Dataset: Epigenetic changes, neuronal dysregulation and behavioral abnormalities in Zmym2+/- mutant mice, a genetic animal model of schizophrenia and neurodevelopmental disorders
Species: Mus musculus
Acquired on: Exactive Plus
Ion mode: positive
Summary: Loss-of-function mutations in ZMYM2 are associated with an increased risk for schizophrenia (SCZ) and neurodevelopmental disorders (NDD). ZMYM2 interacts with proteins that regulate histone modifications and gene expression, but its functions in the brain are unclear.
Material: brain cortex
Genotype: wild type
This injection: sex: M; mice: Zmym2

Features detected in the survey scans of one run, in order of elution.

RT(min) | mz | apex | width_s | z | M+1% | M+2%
4.92 | 269.248 | 2.6e5 | 5 | 1 | 22 | -
4.92 | 309.240 | 1.4e5 | 4 | - | - | -
4.93 | 352.321 | 4.6e5 | 4 | 1 | 25 | -
4.93 | 414.358 | 2.4e5 | 5 | - | - | -
4.93 | 237.221 | 1.6e5 | 5 | - | - | -
4.94 | 374.303 | 2.0e5 | 3 | 1 | 30 | -
4.94 | 277.214 | 1.2e5 | 4 | - | - | -
4.94 | 324.290 | 1.2e5 | 3 | - | - | -
4.94 | 580.293 | 1.0e5 | 3 | - | - | -
4.94 | 554.392 | 8.2e4 | 2 | - | - | -
4.94 | 688.277 | 7.8e4 | 4 | - | - | -
4.94 | 576.377 | 7.8e4 | 3 | - | - | -
4.94 | 603.300 | 4.1e5 | 3 | 1 | 33 | 9
4.94 | 255.232 | 2.4e5 | 6 | 1 | 22 | -
4.94 | 272.259 | 1.8e5 | 4 | - | - | -
4.94 | 534.297 | 1.6e5 | 3 | 1 | 28 | -
4.94 | 597.283 | 8.1e4 | 3 | - | - | -
4.94 | 630.337 | 7.7e4 | 3 | - | - | -
4.94 | 586.310 | 2.6e5 | 3 | 1 | 29 | -
4.94 | 450.158 | 2.5e5 | 31 | - | - | -
4.96 | 369.384 | 1.6e5 | 4 | 1 | 28 | -
4.96 | 322.272 | 1.2e5 | 4 | - | - | -
4.96 | 476.275 | 1.2e5 | 3 | - | - | -
4.96 | 402.216 | 1.0e5 | 6 | - | - | -
4.96 | 357.300 | 1.8e5 | 3 | 1 | 22 | -
4.96 | 329.269 | 1.7e5 | 10 | 1 | 28 | -
4.96 | 434.312 | 1.3e5 | 4 | - | - | -
4.97 | 300.290 | 3.1e5 | 4 | 1 | 23 | -
4.97 | 343.285 | 1.7e5 | 4 | - | - | -
4.97 | 352.255 | 7.5e4 | 6 | - | - | -
4.97 | 346.295 | 1.8e5 | 4 | 1 | 18 | -
4.97 | 372.290 | 8.7e4 | 3 | - | - | -
4.98 | 384.384 | 1.1e5 | 6 | - | - | -
4.98 | 352.282 | 8.0e4 | 6 | - | - | -
4.98 | 315.253 | 2.1e5 | 4 | 1 | 28 | -
4.99 | 351.251 | 2.7e5 | 6 | - | - | -
4.99 | 344.353 | 2.7e5 | 4 | 1 | 20 | -
4.99 | 464.359 | 2.6e5 | 4 | 1 | 31 | -
4.99 | 546.357 | 1.6e5 | 3 | 1 | 40 | -
4.99 | 544.338 | 4.3e5 | 3 | 1 | 28 | -
